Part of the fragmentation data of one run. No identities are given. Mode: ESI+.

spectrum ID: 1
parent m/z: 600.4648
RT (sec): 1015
mz,abundance
260.1230,15
272.1195,16
283.1715,15
301.9538,15
327.2033,14
347.8420,16
371.2791,16
405.8804,15
409.9625,20
415.2526,100
415.9221,16
416.2459,17
469.9178,15
480.8026,15
512.2288,16
514.2151,18
533.8482,15
600.4591,68

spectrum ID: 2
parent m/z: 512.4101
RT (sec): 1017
mz,abundance
133.0957,27
258.1803,16
274.9534,20
301.1434,25
315.2701,21
321.2535,17
324.8390,20
327.2079,100
328.2132,22
339.2536,24
376.2511,14
380.8332,16
385.9410,16
388.8839,22
391.9444,21
393.1922,17
429.3444,14
462.6959,23

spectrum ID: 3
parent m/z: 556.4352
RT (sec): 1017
mz,abundance
126.0053,24
277.0102,25
299.0628,24
306.0021,25
324.0410,46
325.0524,40
326.0861,26
333.1652,24
360.8457,27
364.9804,30
366.0247,26
371.2190,100
372.2139,39
396.0571,26
433.4859,31
473.1554,25
479.7131,27
505.2639,24

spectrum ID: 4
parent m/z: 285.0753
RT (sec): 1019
mz,abundance
117.0572,10
117.9318,1
118.0434,3
119.0678,7
140.9561,2
152.0050,6
156.0419,6
255.0571,7
257.0845,6
259.0967,7
285.0759,100

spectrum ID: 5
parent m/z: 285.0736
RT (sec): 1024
mz,abundance
105.0325,5
119.9561,4
126.0251,4
136.9952,3
142.0036,6
150.0278,2
193.0838,4
209.0220,2
257.0650,5
285.0713,100

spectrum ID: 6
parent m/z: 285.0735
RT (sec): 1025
mz,abundance
98.9885,2
115.9791,2
116.0462,4
117.0618,5
117.9818,6
119.0728,7
125.0013,5
135.0715,5
168.0296,5
218.2555,2
256.1421,4
257.1625,4
265.8628,3
285.0726,100

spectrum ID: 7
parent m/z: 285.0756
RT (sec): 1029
mz,abundance
89.0269,5
102.0402,5
116.0609,7
118.0575,9
119.0614,3
126.0287,4
126.9767,2
137.9988,3
157.0399,5
257.0857,7
257.8506,2
259.0602,2
259.7915,4
285.0757,100

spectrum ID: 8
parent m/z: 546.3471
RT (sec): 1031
mz,abundance
81.0460,2
104.1023,35
105.1110,2
137.0952,1
296.2287,2
349.7601,1
406.8347,2
473.7241,2
487.2688,71
487.7625,2
488.2765,17
488.5068,2
489.0501,2
489.2716,5
495.4307,2
504.2258,2
510.2311,1
546.3421,100

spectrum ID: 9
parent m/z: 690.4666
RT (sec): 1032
mz,abundance
104.1033,12
112.0773,7
125.0007,7
258.0046,10
339.9292,7
396.0570,7
443.8125,7
463.8543,7
465.8507,7
503.2915,6
506.3647,12
539.2690,8
546.3455,17
578.2866,13
578.5058,7
598.2805,12
688.5150,10
690.4637,100

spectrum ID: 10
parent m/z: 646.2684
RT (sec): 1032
mz,abundance
102.0868,10
104.1081,16
311.1134,5
346.2980,7
368.9266,5
386.8540,5
413.8747,5
459.2722,11
506.3626,10
522.0875,5
534.2866,6
546.3441,10
547.3564,9
556.7867,5
627.4557,7
644.2891,8
644.4938,18
646.2692,100

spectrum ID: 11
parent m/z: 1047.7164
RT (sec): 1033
mz,abundance
104.1020,50
299.9479,4
341.2820,3
391.2217,3
463.3199,3
487.2657,4
493.8365,4
506.3642,20
521.5630,4
524.3668,87
525.3627,49
526.3712,11
546.3380,5
548.3222,4
562.3136,8
650.4128,3
664.7062,4
1047.7150,100

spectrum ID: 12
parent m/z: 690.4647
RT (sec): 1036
mz,abundance
97.1126,4
104.1068,12
105.0657,5
277.9594,4
326.0052,4
344.9080,4
421.2162,4
447.2630,4
457.9430,4
506.3457,9
507.9162,5
524.1329,4
578.3032,5
580.2584,6
580.3651,4
586.2477,4
598.3004,7
690.4591,100

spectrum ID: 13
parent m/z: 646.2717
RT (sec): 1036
mz,abundance
102.0862,11
104.1029,32
105.1048,11
301.2672,9
315.0058,9
325.0267,10
333.2919,8
344.8295,9
363.9800,9
459.2691,10
546.3586,21
547.3272,9
564.0625,9
586.8203,10
627.4594,15
644.2656,14
644.4836,16
646.2683,100

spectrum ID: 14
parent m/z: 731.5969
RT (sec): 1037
mz,abundance
98.9826,3
104.1001,2
124.9940,12
184.0769,3
285.0970,1
444.2854,1
465.1830,2
521.9213,2
539.1450,2
546.3491,6
547.3221,1
592.1833,2
612.8900,2
651.1744,2
713.5773,2
714.5981,2
729.5992,3
731.5956,100

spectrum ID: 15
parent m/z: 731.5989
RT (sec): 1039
mz,abundance
124.9976,9
184.0709,9
267.0503,2
340.1360,2
343.9506,2
359.9191,2
390.3086,2
399.0228,2
423.0306,2
424.8778,2
546.3488,3
547.3197,2
633.4683,2
653.8418,2
673.8058,2
714.5964,2
729.5925,8
731.6028,100

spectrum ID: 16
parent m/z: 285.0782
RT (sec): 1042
mz,abundance
89.0274,5
104.0427,12
113.0072,9
116.0449,7
117.0489,9
118.0634,13
118.9797,2
119.1190,2
127.0098,7
143.0576,8
150.0201,10
152.0594,9
164.0466,8
257.1156,8
259.0970,9
285.0751,100

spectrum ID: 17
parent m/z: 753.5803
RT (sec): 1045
mz,abundance
104.0978,10
124.9891,9
283.9864,18
301.1278,8
338.0198,10
428.8766,10
456.9474,10
494.8500,10
535.1063,10
546.4119,8
572.9871,8
580.0521,9
631.2159,10
655.0345,9
688.3722,9
689.4258,9
751.6472,13
753.5848,100

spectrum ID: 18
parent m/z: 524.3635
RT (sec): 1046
mz,abundance
104.0989,33
125.0025,5
125.9997,2
141.0012,2
323.2866,2
343.9551,2
381.9335,2
385.9717,2
402.9649,2
439.8249,2
441.7920,2
484.8743,1
496.8353,2
506.3574,9
509.3999,2
515.9127,2
522.5831,2
524.3620,100

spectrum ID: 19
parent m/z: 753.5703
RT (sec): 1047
mz,abundance
124.9956,66
184.0731,83
285.0858,43
361.2564,67
367.1110,46
392.4108,46
506.7930,45
511.8422,44
519.3589,52
538.2133,49
570.5109,100
572.5278,55
578.0029,43
582.7288,43
604.7867,44
607.3925,54
694.5230,78
751.8265,45

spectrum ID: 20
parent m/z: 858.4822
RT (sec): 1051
mz,abundance
93.0465,34
271.3285,36
284.9796,82
324.0112,41
427.2469,46
450.2238,67
502.3447,41
503.3293,45
569.6972,41
599.5039,32
601.4984,100
642.8269,38
646.0656,43
661.4897,44
665.4838,45
670.1264,34
688.4659,31
705.8211,40

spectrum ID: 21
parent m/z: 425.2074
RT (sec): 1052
mz,abundance
124.9904,56
130.0113,8
264.8452,63
282.1313,43
285.0448,21
287.0460,63
334.1705,25
335.1848,48
339.6559,15
365.1837,100
388.3178,76
423.3073,81

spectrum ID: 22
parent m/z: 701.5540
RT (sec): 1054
mz,abundance
86.0885,8
109.0850,7
124.9973,15
252.8325,7
285.0826,9
298.7934,8
321.9457,9
369.7836,11
410.0207,9
434.0432,8
439.8785,8
451.9140,11
454.2716,8
503.2737,11
504.7431,9
539.7800,9
552.0701,9
701.5581,100

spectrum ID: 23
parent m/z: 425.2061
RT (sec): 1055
mz,abundance
93.0723,18
235.9266,16
309.3712,6
323.9932,17
343.2856,11
364.1551,3
365.1968,37
380.9350,21
386.8750,10
399.4556,5
404.4149,4
410.2801,5
422.8864,7
423.3120,17
425.2071,100

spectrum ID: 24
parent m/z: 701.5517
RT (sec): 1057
mz,abundance
104.0980,31
124.9928,100
184.0589,26
271.9870,33
297.1815,29
314.2733,35
366.1689,37
385.8261,26
388.7888,26
425.2051,26
439.3247,32
440.3192,32
456.9087,33
471.8319,27
529.8541,26
542.7181,33
546.7781,29
601.2976,28

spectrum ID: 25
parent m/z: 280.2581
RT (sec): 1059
mz,abundance
91.0675,83
95.0822,81
97.1226,62
105.0685,96
107.0805,100
107.9275,58
108.0086,12
109.0986,98
112.0666,73
119.0798,50
120.0764,67
123.1092,63
136.1108,62
263.2291,85
263.8539,35
264.2235,60

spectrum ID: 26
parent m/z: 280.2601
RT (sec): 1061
mz,abundance
91.0481,32
95.0794,100
97.0946,26
107.0876,32
109.0825,34
114.0841,24
120.9915,17
175.1411,19
202.2389,6
263.2304,30

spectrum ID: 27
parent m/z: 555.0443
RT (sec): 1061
mz,abundance
98.9821,28
108.0586,43
124.0223,36
124.9997,50
196.0074,31
277.0120,47
279.0227,33
324.0569,100
360.9463,32
365.0183,28
372.2556,29
373.9546,29
384.9702,32
396.0310,98
481.0836,36
510.9257,28
539.4153,29
552.3959,39

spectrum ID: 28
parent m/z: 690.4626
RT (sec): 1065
mz,abundance
86.0878,6
114.0372,6
124.9902,8
125.0333,8
184.0726,7
292.9760,6
302.2708,6
349.2164,6
391.2927,6
503.3261,7
513.8204,6
530.5287,5
533.2030,5
546.8939,8
556.9282,5
624.9717,6
676.8090,6
690.4651,100

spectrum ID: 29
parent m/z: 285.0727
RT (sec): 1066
mz,abundance
73.9304,4
117.0516,13
125.0159,6
147.0728,3
154.0356,4
210.9547,1
252.0657,2
270.0309,4
273.8694,1
285.0726,100

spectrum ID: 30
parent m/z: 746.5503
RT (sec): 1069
mz,abundance
104.1003,21
285.0898,17
327.1901,17
416.8257,22
450.3602,20
503.8978,19
530.3702,17
547.3193,100
549.3302,26
558.1178,16
581.2817,17
590.7620,17
604.5243,25
616.0228,17
630.5605,22
712.4385,18
729.5037,30
744.5260,30

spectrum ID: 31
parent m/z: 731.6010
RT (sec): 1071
mz,abundance
98.9877,2
104.0995,3
107.9607,2
124.9931,8
184.0825,7
262.0545,2
293.2223,2
456.3839,2
547.3220,4
563.8486,2
594.8245,2
610.1001,2
623.7684,2
672.0148,2
691.0630,2
714.5783,2
729.6011,4
731.6014,100

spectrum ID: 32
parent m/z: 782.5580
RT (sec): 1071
mz,abundance
104.0945,6
124.9972,4
184.0355,3
300.9857,3
363.0149,4
412.1015,4
420.2780,3
440.8567,4
499.8798,4
533.8560,5
547.3595,4
598.9053,5
627.5137,4
667.9007,3
702.5605,3
765.1436,3
765.6077,4
782.5627,100

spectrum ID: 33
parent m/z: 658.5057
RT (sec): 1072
mz,abundance
302.0273,5
302.9620,9
323.1206,6
365.9441,5
371.2332,5
389.2575,6
389.9687,5
439.3250,6
459.2729,100
460.2755,6
497.8825,5
503.9330,6
522.6268,5
523.7996,6
533.9529,5
582.1819,6
641.4720,10
658.5155,51

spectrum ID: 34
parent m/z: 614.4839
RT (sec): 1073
mz,abundance
89.0527,4
133.0913,5
309.1957,4
337.2657,12
341.2951,5
371.2133,4
387.1889,5
397.2473,6
401.1389,4
415.2510,100
416.2514,12
444.8394,4
449.8405,5
475.2168,4
482.8891,4
597.4529,12
605.9437,4
614.4777,18

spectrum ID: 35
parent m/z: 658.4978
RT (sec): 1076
mz,abundance
346.0006,13
371.2171,6
385.1591,5
398.2597,6
412.2761,6
441.2520,5
442.2594,5
459.2769,100
460.2737,25
461.2684,6
499.8439,6
504.0439,5
534.9284,6
600.6880,6
610.8420,6
641.4645,8
642.4919,5
658.4952,48

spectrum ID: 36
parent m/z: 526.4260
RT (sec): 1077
mz,abundance
104.1106,6
114.9391,4
139.0480,5
169.1658,6
278.0504,6
283.1683,10
303.2602,6
304.2227,6
315.2585,5
324.0121,5
327.1987,100
328.2045,14
367.9209,6
439.8616,7
465.9382,5
507.4270,7
509.3957,7
524.3555,18

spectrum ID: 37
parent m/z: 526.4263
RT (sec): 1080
mz,abundance
91.0438,6
104.0987,12
105.0561,5
133.9769,5
283.1754,9
302.0199,5
327.1966,100
328.1975,18
354.9019,5
381.8074,5
391.0550,6
409.1584,5
411.1887,14
459.8062,5
473.3569,8
489.3802,5
496.2165,6
509.4182,8

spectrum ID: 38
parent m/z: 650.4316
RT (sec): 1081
mz,abundance
124.9995,4
186.0774,4
277.0126,4
297.2338,4
301.0939,3
307.8032,3
313.0077,4
339.2591,4
376.0402,3
377.2590,11
378.2406,3
437.2873,5
515.0624,3
532.9712,3
602.2988,4
608.8085,3
648.4034,4
650.4296,100

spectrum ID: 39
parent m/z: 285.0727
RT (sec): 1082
mz,abundance
89.0311,5
94.9599,3
104.0503,4
114.0225,5
118.0389,2
140.1419,5
143.0705,3
203.1029,4
241.8469,2
257.0674,4
258.0789,2
285.0758,100

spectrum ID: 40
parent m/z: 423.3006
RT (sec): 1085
mz,abundance
119.9654,9
265.9947,10
275.0731,8
277.8068,9
282.8125,7
301.1957,12
313.2601,11
313.7591,3
318.3786,4
318.6658,2
319.1552,4
322.9408,7
357.9377,9
384.1341,15
387.2934,4
393.2111,9
420.2422,8
423.3066,100

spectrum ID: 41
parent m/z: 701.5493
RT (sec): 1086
mz,abundance
109.1167,17
115.0539,17
184.0727,22
345.9935,31
363.9929,13
383.1208,12
392.2423,12
395.4280,12
420.8593,12
447.3740,13
470.2082,14
493.2926,13
503.3031,32
504.3075,20
547.1669,16
575.8316,12
658.0998,12
701.5537,100

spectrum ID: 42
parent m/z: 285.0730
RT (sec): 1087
mz,abundance
91.0488,5
104.0415,5
111.9952,5
118.0580,9
125.0080,11
125.1510,1
144.0574,4
145.0730,7
166.0753,5
180.0631,3
211.0941,7
257.0816,5
258.0770,5
270.0863,3
271.0436,4
277.1906,1
283.1734,5
285.0753,100

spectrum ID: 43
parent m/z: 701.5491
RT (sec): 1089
mz,abundance
124.9933,50
130.0025,71
292.9779,48
309.1816,66
339.2775,65
346.0035,100
364.2628,74
377.2580,93
440.8805,56
442.2549,54
444.2325,60
466.4903,56
503.3139,45
504.2862,49
521.1420,71
612.2603,51
683.5356,80
685.4913,70

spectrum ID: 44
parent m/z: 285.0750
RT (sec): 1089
mz,abundance
91.0413,2
92.0397,5
110.0445,4
117.0504,5
118.0623,8
139.0349,5
154.0509,6
205.0749,4
257.0724,3
285.0754,100

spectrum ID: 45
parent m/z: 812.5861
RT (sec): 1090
mz,abundance
91.0290,16
124.9894,22
376.2704,25
401.9467,24
456.2386,38
489.2274,25
490.3490,24
497.1996,28
506.5603,25
566.8618,16
595.4391,22
627.5958,19
628.1144,18
628.5308,100
675.7756,21
781.5478,23
796.0701,24
812.5958,90

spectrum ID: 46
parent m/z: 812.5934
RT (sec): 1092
mz,abundance
342.3173,37
347.0050,44
361.8372,47
380.7948,33
516.0737,31
536.3734,27
538.1658,36
541.9366,33
563.1576,53
593.9062,35
626.9551,49
628.5266,72
629.5309,100
638.8382,30
700.8058,39
711.1793,46
714.4571,43
767.2292,40

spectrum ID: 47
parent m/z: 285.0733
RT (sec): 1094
mz,abundance
99.9940,3
118.0574,7
125.0094,5
138.9220,1
147.0661,3
172.0526,5
220.2143,3
227.8515,2
257.0779,3
283.2216,5
285.0723,100

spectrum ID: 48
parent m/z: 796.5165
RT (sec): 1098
mz,abundance
263.8662,25
305.9716,23
331.9374,22
373.9875,27
457.0118,40
518.5063,29
521.4078,22
560.2442,23
576.4724,26
614.4992,21
616.4980,32
638.6791,28
661.3878,28
663.3745,25
733.8066,28
737.4475,58
766.5338,26
796.5263,100

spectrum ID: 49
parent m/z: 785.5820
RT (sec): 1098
mz,abundance
97.0584,11
124.9905,16
147.1131,12
267.0450,16
351.2568,11
375.9032,11
419.2348,8
450.1508,8
468.3479,10
529.3729,9
673.6846,8
676.7652,8
678.9500,8
694.5179,13
695.2114,12
699.6330,13
712.4945,10
785.5826,100

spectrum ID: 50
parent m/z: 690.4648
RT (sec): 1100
mz,abundance
98.9750,3
252.0975,3
311.8257,3
368.0124,3
374.2986,4
411.3003,4
449.8416,3
463.1483,3
472.8228,3
532.5948,3
569.2549,3
606.8058,3
610.0316,3
626.7814,3
642.9495,3
645.1383,3
669.6720,3
690.4612,100

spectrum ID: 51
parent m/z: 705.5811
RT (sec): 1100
mz,abundance
98.9754,26
104.1085,14
124.9995,39
184.0652,29
304.0872,12
308.0547,12
343.0147,12
391.0470,15
489.8848,16
504.2916,13
548.3185,12
588.4123,13
616.3950,12
666.2022,13
674.3195,14
702.5316,30
703.5469,35
705.5734,100

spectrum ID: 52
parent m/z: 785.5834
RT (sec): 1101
mz,abundance
292.1078,24
355.1611,22
368.0110,17
402.3180,24
409.0115,20
418.1723,21
513.2701,20
575.4938,24
603.5128,27
605.5432,34
626.0669,30
650.1628,21
650.3481,17
676.2610,20
689.8788,21
698.1481,19
763.2415,21
785.5826,100

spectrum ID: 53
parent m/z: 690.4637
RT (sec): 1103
mz,abundance
124.9955,26
184.0799,13
304.9717,5
377.2201,4
394.9940,4
420.2423,4
422.0525,5
433.3796,5
467.2702,4
495.9655,4
503.3033,5
555.3196,4
565.8560,4
576.5031,4
630.8240,4
671.4962,4
688.4793,4
690.4677,100

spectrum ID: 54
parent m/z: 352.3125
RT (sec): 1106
mz,abundance
91.0434,41
95.0782,34
115.9621,41
119.0385,14
135.1116,38
264.2635,32
285.8840,9
288.2288,5
317.2885,45
318.2834,34
322.0112,15
329.8847,31
335.3012,100
336.6554,17
337.2800,14
347.8932,38
352.3170,43

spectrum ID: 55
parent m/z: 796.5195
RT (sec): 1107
mz,abundance
184.0647,96
202.0459,86
274.0676,74
341.0580,60
377.3381,70
426.1212,54
449.9256,62
458.7687,66
517.2873,58
528.9003,74
532.3915,52
602.7560,100
614.4391,78
619.2764,72
706.4448,76
739.7321,76
759.5915,56
780.5863,68

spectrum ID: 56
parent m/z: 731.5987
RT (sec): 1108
mz,abundance
97.1026,2
98.9813,2
104.1107,4
115.0400,2
124.9943,9
184.0790,11
323.1552,2
339.8485,2
443.2466,2
492.1251,2
546.8226,2
552.8262,2
581.8134,2
636.3361,2
671.4783,2
713.5766,2
729.5921,3
731.5978,100

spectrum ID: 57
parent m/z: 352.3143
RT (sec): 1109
mz,abundance
93.0612,32
95.0809,24
115.9604,29
231.8912,5
238.2431,6
262.2557,21
276.8327,17
308.2944,33
317.2841,27
328.3501,5
335.2874,100
347.7349,29

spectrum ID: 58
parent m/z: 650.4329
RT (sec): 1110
mz,abundance
105.9611,4
124.9926,4
329.0324,15
353.2202,4
355.9687,6
381.0583,4
393.2807,4
445.0973,4
449.9462,4
467.3815,4
515.8882,4
537.3467,4
549.3721,4
584.9392,4
590.1720,4
612.9545,5
648.4449,4
650.4344,100

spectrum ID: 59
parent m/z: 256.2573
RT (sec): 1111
mz,abundance
102.0840,100
103.0470,27
116.1029,45
154.1006,6
157.9793,22

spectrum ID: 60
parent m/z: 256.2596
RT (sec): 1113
mz,abundance
77.0830,1
100.0794,2
102.0891,15
116.1005,2
119.9533,2
121.9758,1
141.1117,2
144.1350,2
148.0335,1
224.0665,1
239.1225,1
256.2608,100

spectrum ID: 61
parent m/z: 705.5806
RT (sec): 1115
mz,abundance
184.0645,18
278.2263,14
296.2615,15
355.1339,22
444.9570,14
448.3480,16
457.9095,17
499.7168,20
505.4876,14
510.8792,15
532.7266,14
607.8315,15
648.2321,14
648.8391,17
671.4052,19
702.5442,24
703.5268,28
705.5848,100

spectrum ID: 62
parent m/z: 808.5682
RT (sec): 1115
mz,abundance
105.0705,31
124.9906,25
182.0271,27
305.9630,43
350.2664,32
364.8272,28
549.5105,34
553.9692,30
555.7565,22
557.1270,27
576.4568,22
615.0766,26
618.1962,22
627.5288,98
767.4944,28
769.5919,28
776.4012,32
808.5660,100

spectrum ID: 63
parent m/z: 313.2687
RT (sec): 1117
mz,abundance
98.9723,16
256.2633,72
276.7129,14
277.2097,15
313.2651,100

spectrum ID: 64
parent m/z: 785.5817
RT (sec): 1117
mz,abundance
95.0787,10
98.9890,14
104.1013,17
282.2514,15
342.0082,9
354.2649,10
375.9704,13
415.0605,11
420.0457,9
456.7648,9
457.2061,12
457.7357,12
513.2416,10
525.0607,10
618.6960,11
702.9423,10
770.8557,14
785.5789,100

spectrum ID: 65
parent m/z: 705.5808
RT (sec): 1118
mz,abundance
112.8858,10
315.2654,13
316.1479,12
353.2575,14
375.9756,12
388.1867,11
437.3003,16
445.8817,14
449.1497,13
449.3270,12
501.2158,11
523.2181,12
554.8381,12
578.4595,12
601.1363,11
674.4173,13
703.4869,14
705.5831,100

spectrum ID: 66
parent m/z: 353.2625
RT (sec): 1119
mz,abundance
57.9084,28
255.7882,33
309.1945,100
314.3008,78
318.2763,83
331.8681,85
335.2843,65
336.7238,15
347.8770,72

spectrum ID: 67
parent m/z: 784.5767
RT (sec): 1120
mz,abundance
125.0082,5
184.0804,8
282.2733,3
294.9258,3
313.2706,2
378.0421,2
389.2886,3
413.6870,2
430.8955,2
518.1205,3
632.1239,2
671.3242,3
719.0602,3
725.9875,3
729.4232,3
740.0932,3
782.5706,4
784.5748,100

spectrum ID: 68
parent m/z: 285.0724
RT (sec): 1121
mz,abundance
91.0503,100
97.0545,60
116.0414,49
118.0555,99
119.0642,41
123.9955,29
156.0367,47
256.9097,12
257.0791,25

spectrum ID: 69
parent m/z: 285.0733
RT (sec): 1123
mz,abundance
81.0266,2
98.9953,4
104.0380,7
109.1288,1
116.0494,3
118.0570,6
120.0630,6
121.0570,3
144.0507,5
154.0327,5
228.0422,2
257.0858,12
285.0703,100

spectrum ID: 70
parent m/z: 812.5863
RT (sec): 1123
mz,abundance
98.9779,40
184.1266,40
238.1413,32
355.9861,32
389.2270,32
407.9133,39
435.0296,30
468.9525,33
477.8911,32
482.9977,35
555.9088,28
569.3649,31
627.5287,100
628.5142,59
629.5709,38
629.7053,29
685.0403,33
782.5416,33

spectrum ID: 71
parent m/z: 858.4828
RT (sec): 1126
mz,abundance
285.0065,40
291.0180,55
479.3523,70
487.4988,45
503.1457,41
563.2379,38
564.2961,39
580.7578,38
600.5061,100
601.5043,45
602.6839,36
620.1989,37
663.4814,37
724.4303,39
746.3733,46
753.5823,38
754.6551,37
842.4657,53

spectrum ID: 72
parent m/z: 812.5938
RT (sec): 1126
mz,abundance
119.1172,30
125.0011,28
185.1155,24
341.3067,25
354.2223,35
375.2810,27
450.0616,29
493.0201,29
542.1854,26
627.5350,54
628.5278,100
628.7114,29
629.5419,42
677.0602,30
704.5731,25
722.4498,31
736.8004,33
760.7612,30

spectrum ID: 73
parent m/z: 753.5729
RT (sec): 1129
mz,abundance
125.0008,12
184.0734,29
313.2463,8
367.7517,8
388.2813,9
401.1836,10
423.8586,9
442.9898,9
493.3607,9
496.3264,8
561.6869,9
605.2736,8
640.1443,10
668.9814,9
694.5126,24
696.5258,9
749.5649,12
753.5805,100

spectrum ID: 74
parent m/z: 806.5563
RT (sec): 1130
mz,abundance
184.0737,98
279.0676,100
326.2917,51
331.2697,76
437.1714,54
463.1762,47
473.3099,73
533.3975,71
535.6502,71
591.0808,49
638.2750,81
639.1867,66
672.4155,49
728.2611,58
734.0839,61
748.4697,98
763.8365,64
772.3773,75

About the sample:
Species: Homo sapiens
Mass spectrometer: micrOTOF-Q II
Clinical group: COVID-19 (SARS-CoV-2), hospitalized
Method: reverse phase C18, ESI positive, micrOTOF-Q II
Extract: acetonitrile-methanol (1:1)
Material: blood
Study: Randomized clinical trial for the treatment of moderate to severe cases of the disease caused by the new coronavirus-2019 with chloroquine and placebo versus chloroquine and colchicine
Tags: SARS-CoV-2, Covid-19, chloroquine, colchicine, CoronaMassKB
